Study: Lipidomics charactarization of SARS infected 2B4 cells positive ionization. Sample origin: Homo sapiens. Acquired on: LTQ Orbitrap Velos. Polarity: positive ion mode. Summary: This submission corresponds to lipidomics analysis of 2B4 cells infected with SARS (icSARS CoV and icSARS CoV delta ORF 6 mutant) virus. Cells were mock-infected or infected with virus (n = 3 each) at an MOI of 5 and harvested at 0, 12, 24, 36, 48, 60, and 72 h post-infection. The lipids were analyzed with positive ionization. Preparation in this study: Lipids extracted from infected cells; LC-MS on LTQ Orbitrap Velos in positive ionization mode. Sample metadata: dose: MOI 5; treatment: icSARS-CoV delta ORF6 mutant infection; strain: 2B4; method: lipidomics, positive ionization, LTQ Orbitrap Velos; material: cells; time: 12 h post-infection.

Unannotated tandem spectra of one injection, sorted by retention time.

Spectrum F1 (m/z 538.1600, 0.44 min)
280.9707 <66> 283.0117 <64> 477.2242 <43> 478.2410 <46> 493.2465 <59> 494.2187 <109> 502.2596 <75> 503.2593 <69> 505.1124 <254> 516.4435 <57> 519.2790 <262> 520.2493 <611> 521.1448 <999> 526.5763 <142> 528.0573 <67> 529.0933 <251> 529.9501 <75> 531.9320 <41>

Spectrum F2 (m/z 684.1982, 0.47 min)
149.0437 <200> 167.0554 <82> 184.0716 <193> 221.0824 <337> 223.0626 <56> 225.0410 <287> 239.0922 <112> 274.7432 <48> 281.0479 <135> 285.0067 <226> 299.0604 <133> 341.0149 <455> 355.0665 <583> 359.0256 <999> 361.2245 <53> 429.0851 <251> 445.2354 <48> 511.6813 <50>

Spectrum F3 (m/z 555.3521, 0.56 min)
397.2365 <50> 493.3069 <53> 495.2836 <61> 502.4821 <43> 511.2646 <85> 519.3200 <108> 520.2702 <43> 525.1042 <46> 532.9272 <43> 537.2709 <743> 538.2794 <297> 542.3434 <49> 546.7180 <999> 547.3378 <235>

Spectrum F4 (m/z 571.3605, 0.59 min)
439.3042 <51> 509.1081 <57> 511.2397 <111> 525.4069 <59> 527.2472 <124> 528.3077 <99> 535.2523 <130> 536.4402 <114> 542.7265 <77> 548.7221 <52> 551.1868 <51> 553.3018 <999> 554.2756 <450> 556.8223 <91> 560.2259 <62> 562.4382 <427> 563.3346 <47> 565.3417 <48>

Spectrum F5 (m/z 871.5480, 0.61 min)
611.4625 <159> 725.9257 <117> 811.4923 <110> 812.6290 <114> 818.4251 <112> 827.5089 <225> 835.4780 <148> 836.4277 <143> 843.4830 <161> 844.8880 <156> 850.1948 <138> 852.4493 <146> 853.4750 <999> 854.4105 <549> 855.8444 <169> 859.2761 <487> 860.2697 <373> 862.2317 <267>

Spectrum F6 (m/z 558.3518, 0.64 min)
369.1999 <292> 383.2415 <156> 417.2555 <87> 453.2706 <44> 498.2471 <86> 499.3546 <56> 505.3142 <47> 512.6229 <58> 514.2411 <234> 522.1806 <143> 523.1297 <209> 527.8779 <51> 535.9778 <85> 540.2778 <999> 541.2977 <719> 546.8698 <126> 549.1033 <158> 549.9541 <262>

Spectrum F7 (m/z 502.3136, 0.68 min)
361.2812 <655> 373.3032 <43> 415.2039 <175> 441.2097 <42> 442.2657 <47> 458.2409 <107> 459.2183 <75> 466.2748 <70> 467.3192 <75> 473.4121 <43> 474.2961 <49> 480.0943 <68> 484.3238 <800> 485.3242 <999> 488.1431 <43> 493.0327 <192> 493.9852 <180> 494.8672 <56>

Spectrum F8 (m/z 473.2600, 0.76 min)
375.2332 <80> 411.1881 <64> 413.2365 <277> 415.2650 <70> 416.3019 <140> 417.3624 <125> 427.2514 <61> 429.2197 <178> 431.1961 <189> 437.2065 <130> 445.3813 <87> 451.4507 <78> 455.2526 <999> 456.2312 <304> 457.1042 <62> 464.0582 <290> 464.8501 <320> 473.2595 <556>

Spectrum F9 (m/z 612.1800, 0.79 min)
91.0571 <67> 149.0438 <178> 221.0832 <329> 222.0833 <79> 223.0794 <143> 239.0935 <103> 281.0493 <117> 285.0077 <282> 286.0071 <159> 287.0045 <262> 299.0598 <139> 300.0603 <74> 301.0587 <131> 355.0673 <632> 356.0684 <376> 357.0646 <999> 402.9805 <135> 420.9902 <88>

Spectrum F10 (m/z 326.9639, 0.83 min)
95.0853 <33> 98.9836 <604> 109.1003 <28> 133.0847 <37> 174.9911 <148> 233.0346 <48> 251.0453 <24> 308.0597 <32> 326.9599 <999>

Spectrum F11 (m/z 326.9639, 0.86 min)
133.0621 <51> 174.9336 <100> 250.9504 <999> 253.2010 <66> 267.2412 <64> 299.1946 <42> 308.1880 <78> 309.1360 <263> 318.0839 <48>

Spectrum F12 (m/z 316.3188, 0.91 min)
187.0409 <92> 213.1591 <81> 242.1881 <126> 254.1345 <88> 256.1482 <196> 257.0315 <85> 260.1425 <98> 269.1702 <152> 270.2480 <314> 272.0936 <206> 273.0218 <159> 280.1565 <138> 281.0707 <130> 286.1016 <117> 288.1576 <97> 298.0977 <999> 299.0689 <747> 308.0871 <164>

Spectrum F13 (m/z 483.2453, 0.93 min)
125.0416 <56> 171.1005 <123> 199.0788 <86> 227.1233 <223> 295.1728 <66> 385.1834 <54> 415.1971 <913> 423.0624 <165> 427.2161 <49> 437.2892 <87> 439.2174 <78> 447.0908 <100> 464.5544 <178> 465.2183 <999> 466.2193 <418> 468.0075 <49> 474.1331 <238> 474.8744 <95>

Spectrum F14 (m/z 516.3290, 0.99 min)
373.1776 <83> 412.2520 <80> 415.4001 <87> 456.3544 <104> 457.2862 <135> 460.3218 <153> 471.2269 <75> 472.3311 <164> 473.1804 <131> 480.3712 <92> 481.1522 <273> 485.0194 <80> 486.7035 <78> 498.3175 <999> 499.2584 <726> 507.1432 <349> 507.9070 <77> 509.2023 <85>

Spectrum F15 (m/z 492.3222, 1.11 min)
351.2854 <70> 374.3061 <70> 375.2349 <85> 416.0800 <61> 433.2959 <75> 436.3470 <117> 439.3033 <134> 447.1566 <125> 448.3621 <120> 456.2838 <94> 457.3299 <109> 463.7611 <140> 470.4592 <134> 474.1693 <999> 475.2121 <865> 476.0374 <150> 483.0367 <360> 483.8788 <97>

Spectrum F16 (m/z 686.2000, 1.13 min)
309.2867 <95> 340.9954 <70> 342.0930 <102> 342.9605 <97> 354.9876 <111> 356.1820 <86> 357.1620 <173> 373.1681 <71> 429.0593 <511> 430.1166 <366> 431.0611 <994> 588.4628 <73> 645.2773 <89> 651.2864 <61> 659.8770 <159> 668.3960 <348> 669.3481 <244> 674.4412 <999>

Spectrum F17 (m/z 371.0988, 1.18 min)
91.0569 <114> 266.9975 <58> 268.9763 <71> 281.0485 <42> 285.0077 <999> 299.0599 <43> 355.0672 <399>

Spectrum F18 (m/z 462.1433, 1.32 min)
417.4415 <48> 444.0641 <281> 445.0880 <999>

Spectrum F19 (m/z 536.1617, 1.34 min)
90.0521 <46> 101.1087 <42> 149.0441 <470> 151.0236 <51> 167.0549 <142> 221.0818 <101> 223.0620 <97> 254.9270 <48> 281.0496 <670> 299.0597 <999> 341.0148 <93> 344.9760 <221> 359.0256 <132> 415.0338 <379> 454.8372 <49> 461.1422 <56> 520.9126 <70>

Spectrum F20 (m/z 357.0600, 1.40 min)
91.0567 <160> 108.0435 <78> 268.9939 <66> 270.9735 <82> 285.0077 <253> 286.0078 <231> 287.0045 <999> 357.0641 <205>

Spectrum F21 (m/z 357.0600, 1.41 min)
245.0870 <94> 266.9875 <327> 267.9494 <128> 268.9604 <999> 269.9806 <69> 284.9775 <72> 286.0883 <57> 287.0453 <76> 297.1703 <76> 300.0752 <62> 301.1525 <61> 311.3094 <59> 313.1535 <78> 321.2492 <69> 339.0710 <669> 340.1700 <212> 340.9661 <125> 348.0064 <67>

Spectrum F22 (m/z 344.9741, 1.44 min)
233.0856 <113> 313.3248 <44> 326.1591 <116> 327.1115 <999> 328.2269 <81> 329.0460 <114>

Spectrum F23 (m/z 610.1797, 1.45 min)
149.0441 <126> 221.0826 <262> 239.0928 <127> 281.0495 <129> 285.0076 <327> 299.0594 <193> 344.9720 <55> 355.0671 <999> 400.9814 <77> 415.0323 <63> 418.9917 <52>

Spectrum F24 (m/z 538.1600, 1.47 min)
149.0438 <584> 151.0401 <153> 167.0541 <186> 221.0824 <143> 281.0484 <530> 282.0493 <229> 283.0464 <614> 299.0593 <761> 300.0597 <370> 301.0568 <999> 343.0135 <117> 344.9725 <127> 346.9721 <342> 361.0248 <230> 417.0311 <573> 460.9503 <145> 521.9139 <284> 522.9117 <203>

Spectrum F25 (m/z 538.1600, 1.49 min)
281.0477 <74> 282.0277 <48> 283.0219 <89> 505.1340 <324> 519.4247 <52> 520.2493 <249> 521.1627 <999> 522.0015 <40>

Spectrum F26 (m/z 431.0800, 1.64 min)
208.8994 <98> 210.8810 <44> 318.8860 <470> 320.8802 <999> 340.9830 <75> 341.9832 <66> 342.9810 <406> 413.0828 <494> 414.1012 <56>

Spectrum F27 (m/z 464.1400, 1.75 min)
96.9359 <182> 123.0548 <320> 246.8094 <195> 266.9471 <245> 271.1129 <218> 296.9141 <212> 404.9365 <999> 434.3033 <241> 446.0027 <238>

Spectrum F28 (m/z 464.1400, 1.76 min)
404.1276 <65> 420.1413 <61> 429.3813 <110> 446.1338 <689> 447.0990 <999> 455.4684 <90> 458.5411 <46>

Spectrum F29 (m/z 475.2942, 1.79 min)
363.1829 <123> 415.2982 <48> 416.2129 <243> 419.2108 <999> 431.3181 <45> 457.2553 <110> 458.1447 <51>

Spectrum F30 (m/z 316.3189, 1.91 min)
106.0544 <59> 174.1937 <115> 178.1380 <57> 188.2137 <157> 206.1989 <56> 242.2351 <164> 254.1254 <85> 256.1655 <113> 260.0249 <148> 261.1637 <65> 270.1344 <135> 273.2553 <84> 275.8955 <60> 280.8138 <219> 285.9484 <61> 298.0362 <999> 298.9619 <660> 300.0339 <159>

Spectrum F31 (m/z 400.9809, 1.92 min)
93.0650 <7> 129.0557 <7> 136.1705 <7> 172.1793 <8> 185.7856 <8> 226.0467 <9> 226.2364 <7> 233.9205 <8> 243.1311 <8> 265.7016 <8> 288.0412 <8> 322.7462 <9> 383.3241 <10> 387.1043 <9> 400.9814 <999>

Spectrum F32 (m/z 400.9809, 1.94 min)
199.1296 <70> 227.1337 <104> 283.2629 <76> 299.2481 <300> 300.1000 <374> 301.1855 <181> 305.1490 <70> 327.0324 <72> 329.2523 <137> 337.0399 <80> 341.1375 <132> 357.2218 <76> 382.3711 <262> 383.2737 <999> 384.0492 <201> 386.0448 <395> 391.7257 <132> 392.7745 <85>

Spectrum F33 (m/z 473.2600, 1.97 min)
322.0468 <111> 341.2088 <170> 375.2434 <185> 413.0536 <371> 416.1979 <310> 417.3483 <317> 429.1481 <189> 431.1379 <324> 437.4451 <153> 445.2734 <138> 451.1372 <271> 451.8078 <113> 455.1634 <999> 456.2113 <770> 457.2516 <107> 458.7385 <111> 464.0982 <410> 464.8527 <117>

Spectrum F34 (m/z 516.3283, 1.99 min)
373.2917 <100> 417.3785 <95> 425.4706 <75> 429.2842 <79> 454.3442 <67> 460.3771 <108> 463.2168 <119> 471.5642 <88> 472.3225 <193> 473.3071 <203> 479.7073 <74> 480.5575 <100> 481.1904 <238> 498.2336 <569> 499.2737 <999> 500.3578 <77> 507.2168 <285> 507.9158 <219>

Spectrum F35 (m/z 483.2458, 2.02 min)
199.1070 <77> 227.1152 <85> 415.2577 <621> 421.2159 <46> 423.2999 <90> 429.2711 <41> 439.2358 <100> 447.1117 <126> 452.3858 <40> 456.3055 <41> 460.9161 <46> 465.1145 <999> 466.0883 <341>

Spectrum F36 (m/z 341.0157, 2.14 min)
267.1596 <100> 279.1694 <64> 281.2497 <66> 285.1779 <91> 294.2620 <53> 295.1745 <66> 297.1407 <72> 305.2945 <95> 322.2127 <136> 323.0941 <999> 324.1062 <77> 324.9503 <118> 325.9555 <206>

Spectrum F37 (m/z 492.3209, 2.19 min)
354.2691 <64> 401.2869 <79> 403.3438 <75> 404.1000 <81> 405.1534 <60> 432.2148 <86> 436.3577 <106> 439.3168 <85> 448.1219 <94> 449.2938 <65> 451.1302 <63> 456.1561 <82> 457.1563 <169> 470.1108 <133> 474.1795 <864> 475.2010 <999> 480.1356 <62> 483.6695 <762>

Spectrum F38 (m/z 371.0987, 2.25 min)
91.0567 <115> 266.9965 <67> 268.9758 <74> 281.0495 <45> 285.0075 <999> 299.0604 <47> 355.0669 <413>

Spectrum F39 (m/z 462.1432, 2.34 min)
444.0737 <225> 445.1013 <999> 453.3660 <52>

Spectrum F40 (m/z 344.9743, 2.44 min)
233.0770 <91> 288.3210 <44> 301.2177 <43> 313.2512 <48> 326.1170 <110> 327.0918 <999> 328.1210 <80> 329.0404 <143> 336.7242 <49>

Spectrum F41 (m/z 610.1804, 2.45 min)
91.0568 <106> 104.0401 <51> 149.0438 <338> 167.0550 <93> 221.0827 <542> 225.0430 <54> 239.0929 <220> 260.7645 <49> 268.9780 <61> 281.0490 <259> 285.0074 <999> 299.0598 <371> 344.9753 <126> 355.0671 <773> 400.9811 <166> 418.9893 <121> 441.3849 <62> 552.5051 <52>

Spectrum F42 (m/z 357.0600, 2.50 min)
91.0568 <150> 108.0436 <125> 268.9944 <59> 270.9730 <65> 285.0071 <306> 286.0076 <192> 287.0044 <999> 357.0644 <932>

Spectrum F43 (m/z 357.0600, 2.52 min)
115.0630 <61> 227.1218 <74> 245.2720 <235> 259.2250 <63> 267.1790 <313> 268.0210 <211> 268.9617 <997> 269.9087 <72> 283.1727 <84> 287.0471 <136> 297.1072 <67> 311.2315 <121> 312.3365 <64> 321.2201 <102> 329.2271 <60> 339.1043 <999> 340.1555 <307> 341.1935 <126>

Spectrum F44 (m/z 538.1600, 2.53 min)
149.0438 <650> 151.0404 <182> 167.0546 <186> 221.0826 <118> 281.0490 <653> 282.0492 <266> 283.0467 <698> 299.0598 <892> 300.0605 <447> 301.0570 <999> 344.9749 <150> 346.9716 <344> 361.0237 <183> 416.0375 <111> 417.0322 <634> 460.9455 <253> 521.9164 <316> 522.9116 <220>

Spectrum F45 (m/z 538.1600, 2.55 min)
281.0518 <66> 283.0479 <102> 505.1019 <290> 519.3865 <51> 520.3268 <253> 521.1520 <999> 522.0240 <44>

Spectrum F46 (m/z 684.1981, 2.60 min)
103.8657 <55> 149.0436 <237> 221.0831 <209> 225.0407 <232> 239.0943 <144> 281.0495 <102> 285.0077 <185> 289.2121 <47> 299.0585 <162> 341.0153 <477> 355.0666 <489> 359.0259 <999> 392.7342 <52> 403.0517 <53> 429.0861 <254> 450.4861 <46> 586.0459 <52> 642.0853 <48>

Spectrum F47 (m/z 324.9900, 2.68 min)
165.0872 <793> 237.8224 <271> 247.3113 <284> 252.0358 <460> 255.1551 <280> 269.1306 <305> 296.0236 <798> 297.0044 <421> 306.0269 <999> 313.0035 <649>

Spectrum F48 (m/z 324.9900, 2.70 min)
183.1871 <56> 194.1595 <46> 209.0251 <88> 211.1934 <53> 222.2838 <55> 223.1675 <54> 255.1818 <120> 265.2165 <129> 269.1049 <266> 279.1400 <163> 280.1663 <65> 281.0609 <75> 290.1964 <175> 293.3179 <56> 297.0565 <84> 306.2990 <165> 307.1778 <999> 308.1284 <509>

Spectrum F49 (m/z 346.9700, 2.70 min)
108.0436 <999> 109.0468 <54> 254.0436 <77> 269.9773 <70> 271.9582 <42> 311.0387 <71> 329.0498 <350>

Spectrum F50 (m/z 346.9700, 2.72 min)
108.0746 <191> 233.1991 <46> 240.2281 <52> 285.1917 <41> 287.1602 <86> 289.1208 <45> 301.1928 <99> 302.0902 <55> 303.0280 <64> 311.2300 <65> 329.1572 <999> 330.0924 <141> 331.0605 <42> 338.0452 <44>

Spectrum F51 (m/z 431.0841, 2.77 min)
318.8906 <150> 320.8862 <301> 342.9880 <90> 413.0897 <999>

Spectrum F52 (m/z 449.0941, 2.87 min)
295.3520 <159> 313.2749 <62> 335.1867 <68> 345.1726 <98> 351.2234 <156> 386.2142 <70> 393.0416 <327> 403.1748 <71> 405.2986 <151> 420.2386 <69> 421.0827 <94> 427.8614 <76> 430.2589 <265> 431.1850 <999> 432.0451 <887> 433.0818 <795> 439.2896 <60> 440.3923 <192>

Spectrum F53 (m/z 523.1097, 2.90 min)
184.0281 <309> 479.1784 <63> 504.4336 <510> 505.1969 <999> 506.1288 <182> 507.1287 <48> 511.9231 <51> 513.8778 <76>

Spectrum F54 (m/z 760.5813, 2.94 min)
184.0094 <999> 281.0946 <209> 282.0801 <93> 283.0699 <80> 429.1158 <94> 430.1501 <84> 431.0684 <140> 503.1034 <112> 505.1794 <336> 506.1965 <90> 575.5962 <142> 606.5146 <619> 716.3186 <68> 717.3858 <131> 724.2511 <79> 742.3022 <335> 743.3995 <285> 744.3391 <64>

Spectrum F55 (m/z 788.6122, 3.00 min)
184.1243 <96> 517.2637 <42> 589.5488 <100> 603.5746 <999> 634.5654 <60> 648.3365 <42> 690.6224 <88> 693.1218 <40> 742.9373 <59> 744.5271 <66> 745.4332 <79> 752.7322 <51> 753.6085 <56> 770.5389 <308> 771.3890 <314> 772.3777 <56> 779.6125 <53>

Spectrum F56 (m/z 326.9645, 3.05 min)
133.0180 <70> 174.9463 <109> 250.9722 <999> 253.1869 <48> 271.2131 <43> 308.1530 <81> 309.1624 <349> 310.1325 <64>

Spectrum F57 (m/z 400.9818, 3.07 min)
199.1147 <87> 201.1284 <120> 213.1504 <105> 227.1270 <83> 299.2590 <107> 300.1257 <350> 301.2397 <107> 329.1432 <126> 341.2172 <113> 357.1424 <139> 365.2409 <175> 379.2169 <99> 382.2890 <196> 383.2132 <999> 384.1333 <208> 385.9741 <625> 392.0866 <91> 392.7928 <95>

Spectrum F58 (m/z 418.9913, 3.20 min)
126.9791 <85> 265.2691 <148> 275.1653 <160> 293.1660 <81> 361.8223 <44> 363.1575 <999> 375.2975 <57> 383.0497 <72> 400.9687 <944> 402.0705 <301> 403.0495 <214> 410.2578 <42> 410.9305 <68>

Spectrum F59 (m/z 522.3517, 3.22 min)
184.0490 <560> 478.3061 <40> 504.3689 <999> 505.2252 <355> 513.1721 <48>

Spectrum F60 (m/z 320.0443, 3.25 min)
221.1193 <54> 249.0784 <88> 284.9498 <217> 302.0639 <557> 302.9583 <999>

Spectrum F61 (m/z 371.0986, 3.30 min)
91.0568 <114> 266.9986 <67> 268.9757 <75> 285.0077 <999> 299.0609 <43> 355.0670 <363> 371.1013 <64>

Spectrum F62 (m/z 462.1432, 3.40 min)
444.1759 <199> 445.1257 <999> 453.4694 <46> 462.1458 <116>

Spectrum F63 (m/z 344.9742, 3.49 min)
326.1292 <110> 327.0985 <999> 328.0939 <56> 329.0312 <247>

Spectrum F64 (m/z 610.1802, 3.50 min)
91.0568 <132> 149.0436 <309> 167.0541 <103> 221.0826 <489> 225.0414 <55> 239.0929 <251> 266.9966 <45> 268.9762 <67> 281.0491 <284> 285.0075 <999> 299.0595 <352> 344.9739 <119> 355.0669 <746> 400.9821 <205> 415.0320 <49> 418.9916 <144>

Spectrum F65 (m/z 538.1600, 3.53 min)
149.0439 <738> 151.0404 <163> 167.0544 <233> 221.0827 <120> 281.0492 <624> 282.0494 <294> 283.0463 <655> 299.0597 <963> 300.0603 <426> 301.0569 <999> 344.9734 <134> 346.9724 <340> 361.0238 <226> 416.0328 <116> 417.0317 <649> 460.9490 <209> 521.9150 <323> 522.9124 <243>

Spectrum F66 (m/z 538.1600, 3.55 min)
281.0368 <70> 282.0219 <43> 283.0229 <100> 505.1116 <347> 520.3743 <171> 521.1404 <999>

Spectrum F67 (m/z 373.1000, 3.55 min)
91.0570 <131> 111.0430 <149> 169.0843 <102> 187.0950 <549> 194.0191 <51> 204.0504 <56> 233.1969 <48> 233.2615 <55> 238.0458 <64> 261.1678 <56> 283.2602 <106> 285.0071 <261> 286.0068 <156> 287.0046 <999> 301.0639 <72> 330.1938 <58> 355.2313 <62> 357.0647 <562>

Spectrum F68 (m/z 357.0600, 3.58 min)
91.0569 <147> 108.0436 <90> 268.9947 <61> 270.9730 <71> 285.0074 <241> 286.0078 <164> 287.0046 <999> 357.0642 <830>

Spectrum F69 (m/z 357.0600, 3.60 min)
245.2223 <178> 247.2498 <57> 265.2170 <65> 267.1309 <271> 267.9822 <107> 268.9755 <999> 271.0364 <62> 272.8297 <70> 287.0265 <163> 295.2675 <78> 307.8355 <68> 313.2440 <73> 321.1951 <77> 327.1200 <149> 329.1454 <65> 339.1625 <894> 340.1324 <165> 341.0020 <307>

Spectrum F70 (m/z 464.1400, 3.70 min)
327.9071 <59> 328.9594 <110> 339.3924 <42> 378.9328 <69> 404.1260 <45> 420.1073 <45> 446.0569 <522> 447.1039 <999> 455.2095 <68> 457.7353 <47>

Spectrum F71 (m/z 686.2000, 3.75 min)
341.0388 <108> 342.0124 <64> 342.9808 <73> 355.0567 <115> 356.0638 <54> 357.1302 <153> 429.0390 <520> 430.1786 <304> 431.0415 <999> 444.9684 <41> 668.3250 <55> 669.1354 <84>

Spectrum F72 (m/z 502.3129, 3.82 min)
281.0494 <354> 361.3409 <412> 415.1741 <344> 416.8708 <87> 417.7615 <109> 429.2102 <95> 431.0164 <78> 456.3639 <115> 466.0399 <109> 467.0685 <83> 471.0728 <103> 480.1045 <110> 482.1664 <80> 484.2273 <808> 485.3152 <999> 492.9977 <382> 493.9099 <179> 496.2882 <329>

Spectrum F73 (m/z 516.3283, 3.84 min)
379.9616 <375> 380.9368 <176> 431.0237 <379> 436.1263 <90> 437.2373 <87> 445.1492 <116> 463.1218 <142> 472.2964 <192> 473.2917 <165> 480.2319 <191> 481.1259 <186> 493.7747 <108> 498.2506 <999> 499.3206 <873> 500.3005 <192> 506.9807 <213> 508.2152 <177> 510.4621 <204>

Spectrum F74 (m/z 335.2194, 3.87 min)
149.0006 <97> 205.0550 <350> 223.1397 <203> 233.1041 <103> 245.1373 <62> 255.1045 <42> 261.1826 <96> 275.3245 <41> 277.1292 <64> 289.1538 <50> 299.1369 <70> 305.1355 <196> 317.1535 <999> 318.1822 <206> 326.1952 <84>
